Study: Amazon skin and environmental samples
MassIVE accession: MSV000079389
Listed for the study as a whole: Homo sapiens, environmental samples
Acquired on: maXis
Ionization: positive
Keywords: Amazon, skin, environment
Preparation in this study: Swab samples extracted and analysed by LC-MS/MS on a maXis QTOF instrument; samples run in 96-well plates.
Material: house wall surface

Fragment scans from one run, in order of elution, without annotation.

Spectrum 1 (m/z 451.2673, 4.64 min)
125.0943 (14), 127.0748 (12), 139.1083 (16), 143.1042 (12), 171.0984 (14), 188.1018 (18), 189.1110 (15), 196.0908 (12), 207.1042 (14), 219.1403 (12), 227.1243 (24), 228.1263 (15), 245.1353 (63), 267.1649 (16), 277.0993 (13), 335.1828 (12), 395.7605 (12), 397.2139 (13), 415.2263 (51), 433.2531 (22), 449.2493 (65), 451.2666 (100)

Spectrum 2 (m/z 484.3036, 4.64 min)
91.0521 (36), 114.0866 (41), 133.0851 (34), 136.1012 (35), 139.1125 (42), 155.0995 (35), 158.1074 (50), 165.0951 (40), 177.1151 (100), 180.1219 (43), 183.1370 (86), 195.1049 (36), 199.1287 (46), 207.1369 (32), 221.1355 (46), 243.1552 (54), 265.1731 (32), 355.2195 (36), 466.2958 (39), 467.2706 (34), 481.2584 (38), 482.2632 (32)

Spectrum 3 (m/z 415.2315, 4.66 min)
95.0887 (9), 97.1005 (28), 99.0419 (13), 107.0842 (14), 121.0641 (11), 125.0959 (19), 135.0791 (10), 141.1334 (10), 155.0655 (15), 167.1076 (12), 170.0807 (9), 171.0977 (28), 173.1251 (16), 181.1259 (12), 189.1099 (24), 227.1297 (19), 245.1380 (11), 254.1763 (9), 259.0873 (10), 274.1450 (9), 337.2399 (11), 415.2356 (100)

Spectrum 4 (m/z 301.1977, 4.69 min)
91.0527 (9), 93.0709 (11), 95.0860 (10), 97.1031 (9), 107.0495 (11), 111.0766 (14), 117.0510 (11), 127.0736 (11), 157.1229 (10), 161.0538 (10), 171.0855 (10), 173.1023 (11), 177.0976 (10), 188.0974 (10), 198.0665 (11), 206.1210 (10), 217.1128 (10), 225.0345 (9), 231.1295 (10), 243.0891 (10), 283.2418 (9), 301.1975 (100)

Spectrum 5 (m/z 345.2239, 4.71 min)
125.0934 (6), 135.0870 (5), 157.0970 (4), 161.1168 (4), 166.1316 (4), 189.0713 (4), 201.1109 (4), 209.1373 (4), 225.0373 (4), 236.1004 (4), 237.1433 (4), 241.1554 (4), 249.1331 (4), 252.1358 (4), 266.1522 (4), 284.1825 (4), 313.6618 (4), 325.2023 (4), 325.3349 (5), 326.1943 (4), 329.1418 (6), 345.2236 (100)

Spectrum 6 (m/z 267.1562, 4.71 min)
99.0818 (13), 107.0899 (11), 129.0353 (13), 135.0800 (11), 137.1332 (10), 141.0937 (11), 149.1320 (10), 153.0899 (10), 173.1249 (12), 193.1007 (13), 207.1312 (15), 208.8125 (11), 211.1142 (10), 223.1772 (10), 228.1196 (14), 242.1939 (11), 247.0820 (12), 249.1482 (21), 249.1840 (14), 251.1629 (17), 256.1100 (13), 267.1530 (100)

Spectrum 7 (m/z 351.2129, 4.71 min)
107.0845 (23), 111.0464 (22), 133.1025 (23), 135.0825 (23), 137.1010 (22), 138.0667 (24), 141.1002 (20), 147.1135 (30), 152.1234 (21), 166.1290 (21), 184.0754 (32), 189.0509 (22), 197.0799 (21), 209.1152 (40), 236.1004 (22), 236.1615 (25), 262.1488 (21), 289.1812 (21), 315.1939 (24), 332.1802 (24), 349.1962 (34), 351.2114 (100)

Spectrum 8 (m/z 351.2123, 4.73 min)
95.0859 (19), 123.1134 (18), 151.0830 (15), 179.1221 (13), 181.1138 (15), 193.1476 (13), 207.0947 (13), 209.1182 (13), 244.1345 (13), 251.1297 (14), 259.1701 (19), 275.7203 (15), 291.1645 (15), 310.6866 (13), 333.2114 (16), 334.1760 (15), 335.2390 (14), 335.2777 (18), 335.6568 (13), 349.1604 (15), 349.1994 (44), 351.2104 (100)

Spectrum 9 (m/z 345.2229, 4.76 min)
93.0729 (16), 97.0659 (12), 119.0838 (13), 137.0944 (12), 139.0366 (12), 139.1108 (14), 143.1066 (13), 155.1072 (13), 161.1170 (14), 192.0829 (12), 229.1059 (14), 242.1323 (14), 263.2079 (12), 287.1496 (13), 293.2036 (13), 311.1900 (16), 311.2189 (18), 317.1454 (15), 326.1993 (12), 327.2191 (16), 332.2132 (13), 345.2205 (100)

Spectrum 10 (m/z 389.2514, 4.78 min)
85.0650 (4), 89.0586 (7), 109.0638 (6), 123.1125 (6), 125.1056 (4), 139.0368 (5), 155.0965 (8), 200.1284 (7), 209.1145 (6), 211.1291 (6), 220.1671 (5), 263.1608 (5), 279.1400 (6), 279.2244 (5), 327.1615 (5), 327.1954 (8), 328.1563 (5), 336.3897 (5), 343.0846 (5), 371.2339 (7), 387.2670 (7), 389.2527 (100)

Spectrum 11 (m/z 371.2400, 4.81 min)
85.0686 (25), 95.0492 (39), 109.0983 (35), 121.0646 (31), 123.1127 (28), 143.1038 (51), 149.1004 (27), 154.1015 (25), 155.1274 (27), 183.0976 (33), 190.1124 (37), 191.1417 (36), 211.1305 (41), 229.1388 (52), 235.1395 (42), 251.2088 (25), 270.1732 (26), 289.1444 (31), 289.1706 (25), 301.1665 (27), 353.2367 (33), 371.2401 (100)

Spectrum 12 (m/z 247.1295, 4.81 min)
121.1035 (14), 125.0958 (15), 145.1029 (17), 146.1128 (17), 151.0808 (14), 169.0917 (15), 172.1041 (16), 173.0833 (16), 174.0918 (16), 188.0948 (15), 189.0940 (16), 189.1214 (19), 191.1005 (15), 208.0378 (15), 208.0882 (19), 210.1566 (15), 211.1752 (19), 212.1036 (23), 217.1070 (13), 225.0943 (15), 229.1416 (18), 247.1298 (100)
